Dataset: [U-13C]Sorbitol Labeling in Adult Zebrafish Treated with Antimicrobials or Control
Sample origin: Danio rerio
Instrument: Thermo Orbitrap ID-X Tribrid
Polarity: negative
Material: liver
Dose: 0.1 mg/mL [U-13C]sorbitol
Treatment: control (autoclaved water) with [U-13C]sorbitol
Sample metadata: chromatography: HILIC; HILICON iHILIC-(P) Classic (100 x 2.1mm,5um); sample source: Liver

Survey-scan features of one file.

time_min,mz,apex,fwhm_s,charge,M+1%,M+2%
10.55,115.040,5.0e3,9,-,-,-
10.56,156.991,2.5e4,45,-,-,-
10.56,112.052,1.0e4,57,-,-,-
10.57,121.029,6.1e3,46,-,-,-
10.57,204.970,3.4e3,13,-,-,-
10.58,120.038,2.5e4,11,-,-,-
10.58,143.107,3.9e3,59,-,-,-
10.59,112.052,3.2e3,7,-,-,-
10.60,156.998,3.0e3,8,-,-,-
10.61,143.991,6.0e3,11,-,-,-
10.62,247.049,3.2e3,12,-,-,-
10.63,147.946,1.1e4,54,-,-,-
10.63,335.012,4.4e3,13,-,-,-
10.63,88.041,3.5e3,7,-,-,-
10.65,356.994,3.7e3,12,-,-,-
10.66,255.984,3.5e3,11,-,-,-
10.66,274.991,3.1e3,9,-,-,-
10.66,173.424,3.1e3,8,-,-,-
10.67,174.016,6.0e3,8,-,-,-
10.68,253.009,2.2e4,10,1,6,-
10.68,119.037,1.1e4,37,-,-,-
10.68,118.993,1.0e4,8,-,-,-
10.68,141.013,5.9e3,4,-,-,-
10.69,343.020,2.0e4,5,1,7,-
10.69,234.002,6.7e3,5,-,-,-
10.69,134.866,4.8e3,18,-,-,-
10.70,96.970,1.7e4,19,-,-,-
10.70,365.002,7.1e3,8,1,10,-
10.71,141.022,6.1e3,11,-,-,-
10.72,171.012,8.8e3,10,-,-,-
10.72,248.975,4.2e3,5,-,-,-
10.72,495.043,3.6e3,7,-,-,-
10.75,173.011,4.5e3,4,-,-,-
10.77,173.423,3.1e3,29,-,-,-
10.78,141.013,6.5e3,4,-,-,-
10.78,405.032,4.6e3,8,1,11,-
10.79,121.031,4.1e3,5,-,-,-
10.79,115.041,3.8e3,9,-,-,-
10.80,141.013,6.0e3,5,-,-,-
10.81,73.030,8.0e4,3,-,-,-
10.81,114.936,2.7e4,14,-,-,-
10.81,141.021,1.3e4,5,-,-,-
10.81,99.009,6.2e3,7,-,-,-
10.81,124.007,3.0e3,25,-,-,-
10.82,94.981,4.1e4,5,-,-,-
10.82,96.970,1.6e4,8,-,-,-
10.84,125.900,4.6e4,9,-,-,-
10.85,547.122,1.4e4,8,1,18,-
10.85,124.017,5.9e3,8,-,-,-
10.85,487.100,5.7e3,7,-,-,-
10.86,162.982,3.7e4,13,-,-,-
10.86,120.039,1.6e4,4,-,-,-
10.86,118.993,1.3e4,16,-,-,-
10.87,73.030,9.3e4,3,-,-,-
10.87,68.996,3.7e4,13,-,-,-
10.87,99.008,8.4e3,13,1,6,-
10.88,87.009,3.2e3,4,-,-,-
10.89,73.030,9.5e4,4,-,-,-
10.89,270.103,3.2e3,4,-,-,-
10.90,76.970,3.5e3,18,-,-,-
10.90,201.027,3.4e3,11,-,-,-
10.91,127.001,3.4e3,7,-,-,-
10.92,141.022,5.3e3,15,-,-,-
10.92,196.938,3.5e3,44,-,-,-
10.92,223.021,3.5e3,6,-,-,-
10.93,116.928,3.9e3,15,-,-,-
10.94,89.025,9.4e4,6,-,-,-
10.94,73.030,7.9e4,3,1,2,-
10.94,125.900,4.3e4,7,1,2,-
10.95,222.015,9.3e3,7,-,-,-
10.96,120.038,2.0e4,7,-,-,-
10.96,119.038,8.0e3,10,-,-,-
10.97,304.018,3.5e3,7,-,-,-
10.98,75.009,4.0e3,5,-,-,-
10.98,82.041,3.9e3,18,-,-,-
10.98,87.045,3.3e3,10,-,-,-
10.98,300.049,3.1e3,8,-,-,-
10.99,131.035,4.8e4,6,1,3,-
10.99,119.037,1.2e4,23,-,-,-
10.99,141.013,6.1e3,5,-,-,-
10.99,140.015,5.8e3,8,-,-,-
10.99,243.011,3.5e3,8,-,-,-
10.99,119.039,3.2e3,8,-,-,-
11.00,121.031,3.3e3,7,-,-,-
11.01,168.991,2.2e4,6,-,-,-
11.01,174.041,1.2e4,4,1,6,-
11.01,88.041,3.6e3,5,-,-,-
11.01,173.424,3.0e3,13,-,-,-
11.02,120.038,1.0e4,4,-,-,-
11.02,174.042,4.0e3,9,1,17,-
11.02,237.989,3.2e3,8,-,-,-
11.04,665.215,3.9e3,9,-,-,-
11.04,127.898,3.0e3,2,-,-,-
11.05,112.052,4.1e3,5,-,-,-
11.07,122.907,3.3e3,10,-,-,-
11.09,140.918,1.1e4,8,-,-,-
11.09,140.013,6.6e3,5,-,-,-
11.10,98.974,2.4e4,8,-,-,-
11.10,174.947,1.4e4,14,-,-,-
11.10,314.906,8.1e3,14,-,-,-
